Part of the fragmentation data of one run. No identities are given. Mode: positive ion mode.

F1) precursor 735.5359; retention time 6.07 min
[99.077, 0.198],[101.093, 0.236],[108.083, 0.459],[115.074, 0.185],[117.089, 1.000],[137.106, 0.248],
[157.122, 0.255],[159.138, 0.304],[166.126, 0.338],[175.132, 0.959],[195.149, 0.108],[204.155, 0.476],
[215.143, 0.106],[215.162, 0.139],[217.177, 0.109],[224.170, 0.104],[233.175, 0.726],[262.197, 0.297],
[265.196, 0.116],[273.186, 0.105],[291.221, 0.204],[349.258, 0.100],[367.270, 0.167],[389.255, 0.114],
[467.313, 0.107],[483.350, 0.103],[496.330, 0.105],[733.063, 0.136]

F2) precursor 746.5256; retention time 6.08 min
[81.026, 0.312],[99.077, 0.225],[115.071, 0.403],[117.090, 0.961],[157.120, 0.211],[159.135, 0.521],
[175.133, 0.524],[177.110, 0.197],[185.114, 0.218],[186.122, 0.509],[215.144, 0.859],[233.171, 0.246],
[243.157, 0.195],[244.162, 0.578],[273.187, 0.773],[302.211, 0.275],[389.245, 0.257],[429.370, 0.255],
[447.293, 0.319],[448.301, 0.211],[503.317, 0.285],[505.346, 0.301],[563.378, 0.431],[577.445, 0.299],
[621.427, 0.224],[679.461, 0.394],[742.991, 0.283],[744.844, 1.000]

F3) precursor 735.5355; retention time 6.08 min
[87.039, 0.161],[99.077, 0.188],[101.093, 0.400],[108.083, 0.935],[115.071, 0.461],[117.087, 0.829],
[118.090, 0.177],[137.105, 0.384],[157.119, 0.336],[159.135, 0.205],[166.128, 0.215],[173.114, 0.126],
[175.131, 1.000],[186.122, 0.156],[195.148, 0.336],[204.154, 0.561],[207.144, 0.129],[215.144, 0.130],
[217.179, 0.209],[233.175, 0.429],[262.193, 0.328],[291.221, 0.198],[291.717, 0.135],[467.306, 0.218],
[525.356, 0.129],[554.376, 0.167],[733.260, 0.129],[733.970, 0.150]

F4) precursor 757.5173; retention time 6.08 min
[99.074, 0.036],[103.070, 0.018],[117.088, 0.051],[133.083, 0.023],[159.133, 0.033],[175.127, 0.021],
[178.122, 0.020],[186.121, 0.033],[207.146, 0.041],[217.181, 0.031],[233.176, 0.025],[244.165, 0.021],
[265.165, 0.020],[383.312, 0.033],[411.368, 0.020],[447.283, 0.018],[734.438, 0.020],[742.134, 0.020],
[753.558, 0.026],[754.522, 0.038],[754.562, 0.030],[755.033, 0.056],[755.510, 0.105],[755.605, 0.058],
[755.734, 0.018],[755.833, 0.056],[755.999, 0.038],[757.517, 1.000]

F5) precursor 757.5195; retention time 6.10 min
[81.025, 0.065],[89.054, 0.034],[115.074, 0.036],[117.089, 0.065],[133.082, 0.026],[157.112, 0.026],
[159.132, 0.032],[167.132, 0.038],[175.134, 0.146],[186.120, 0.033],[207.143, 0.048],[215.147, 0.030],
[217.179, 0.062],[233.172, 0.065],[273.185, 0.034],[337.106, 0.090],[338.105, 0.031],[383.317, 0.040],
[753.482, 0.049],[753.549, 0.034],[754.511, 0.032],[755.051, 0.037],[755.507, 0.064],[755.551, 0.111],
[755.601, 0.130],[755.840, 0.103],[755.995, 0.061],[757.519, 1.000]

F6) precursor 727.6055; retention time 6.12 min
[81.026, 0.049],[87.040, 0.123],[99.077, 0.142],[101.093, 0.093],[108.084, 0.234],[117.088, 0.322],
[137.104, 0.174],[157.120, 0.060],[159.137, 0.122],[166.125, 0.144],[175.130, 0.181],[176.132, 0.079],
[186.122, 0.097],[195.147, 0.069],[206.139, 0.064],[215.147, 0.080],[217.180, 0.055],[233.175, 0.164],
[244.163, 0.077],[291.215, 0.064],[319.895, 0.058],[389.247, 0.069],[447.289, 0.076],[505.329, 0.108],
[563.370, 0.068],[691.449, 0.049],[725.513, 0.060],[727.604, 1.000]

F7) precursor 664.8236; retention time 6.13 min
[87.042, 0.310],[89.054, 0.205],[99.075, 0.211],[101.092, 0.462],[108.080, 0.482],[117.087, 1.000],
[133.082, 0.224],[137.106, 0.327],[157.119, 0.281],[159.134, 0.396],[166.127, 0.416],[175.132, 0.957],
[177.107, 0.231],[186.128, 0.182],[204.153, 0.214],[217.182, 0.241],[233.171, 0.228],[236.171, 0.251],
[291.215, 0.244],[387.280, 0.185],[423.360, 0.716],[639.161, 0.168],[661.355, 0.974],[661.456, 0.264],
[661.499, 0.218],[662.207, 0.185],[662.360, 0.350],[662.470, 0.238]

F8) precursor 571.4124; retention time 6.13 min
[81.028, 0.403],[87.077, 0.124],[89.055, 0.181],[101.092, 0.275],[103.071, 0.195],[115.110, 0.567],
[117.087, 0.195],[133.083, 0.279],[159.136, 0.151],[163.076, 0.107],[163.147, 0.121],[173.152, 0.718],
[175.140, 0.151],[185.131, 0.443],[186.139, 0.117],[214.149, 0.171],[231.207, 0.114],[233.163, 0.117],
[243.176, 0.111],[281.275, 0.107],[301.228, 0.151],[382.359, 0.151],[487.330, 0.181],[493.415, 0.275],
[494.418, 0.235],[552.504, 0.211],[554.880, 0.168],[569.439, 1.000]

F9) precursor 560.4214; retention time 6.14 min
[96.082, 0.100],[101.093, 0.237],[113.066, 0.103],[115.109, 0.343],[116.111, 0.120],[117.090, 0.287],
[137.113, 0.092],[157.123, 0.123],[168.126, 0.092],[173.154, 0.329],[174.156, 0.176],[175.130, 0.418],
[177.119, 0.150],[193.174, 0.078],[207.100, 0.078],[209.126, 0.097],[235.146, 0.106],[258.058, 0.086],
[282.281, 0.120],[291.223, 0.095],[337.110, 0.111],[353.019, 0.092],[503.307, 0.173],[543.375, 0.092],
[557.429, 0.120],[558.413, 1.000],[558.900, 0.206],[560.427, 0.123]

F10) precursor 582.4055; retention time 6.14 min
[99.036, 0.043],[117.088, 0.085],[167.139, 0.046],[189.165, 0.055],[209.117, 0.045],[213.079, 0.055],
[261.241, 0.060],[267.163, 0.060],[291.257, 0.057],[307.221, 0.045],[309.136, 0.045],[323.281, 0.045],
[327.061, 0.042],[337.108, 0.048],[369.300, 0.042],[391.320, 0.060],[411.343, 0.046],[427.382, 0.045],
[483.363, 0.048],[558.018, 0.076],[561.504, 0.046],[579.411, 0.051],[579.458, 0.079],[579.653, 0.048],
[580.309, 0.046],[580.427, 0.466],[580.527, 0.088],[582.402, 1.000]

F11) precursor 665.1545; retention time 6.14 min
[87.041, 0.194],[99.076, 0.145],[103.071, 0.242],[108.084, 0.211],[117.088, 0.863],[118.093, 0.162],
[124.075, 0.217],[133.083, 0.217],[137.104, 0.151],[157.122, 0.137],[160.152, 0.165],[175.130, 1.000],
[177.115, 0.225],[207.147, 0.325],[213.162, 0.197],[217.183, 0.316],[218.109, 0.165],[233.175, 0.470],
[236.169, 0.151],[262.197, 0.168],[291.217, 0.174],[423.366, 0.262],[661.357, 0.242],[662.369, 0.316],
[663.359, 0.208],[663.427, 0.276],[663.483, 0.256],[663.623, 0.160]

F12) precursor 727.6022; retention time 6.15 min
[81.026, 0.054],[87.039, 0.044],[99.076, 0.063],[101.091, 0.071],[108.083, 0.129],[115.070, 0.058],
[117.087, 0.286],[137.106, 0.104],[159.136, 0.145],[166.125, 0.053],[167.128, 0.039],[175.131, 0.202],
[195.150, 0.131],[207.163, 0.039],[215.146, 0.051],[217.178, 0.047],[224.166, 0.064],[225.174, 0.040],
[233.174, 0.127],[244.167, 0.050],[253.847, 0.043],[255.155, 0.039],[273.187, 0.048],[287.182, 0.033],
[291.215, 0.034],[445.273, 0.032],[447.299, 0.041],[727.606, 1.000]

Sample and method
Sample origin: Homo sapiens
Mass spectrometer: maXis
Clinical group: healthy
Material: skin
Data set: DrugMetabolism
Tags: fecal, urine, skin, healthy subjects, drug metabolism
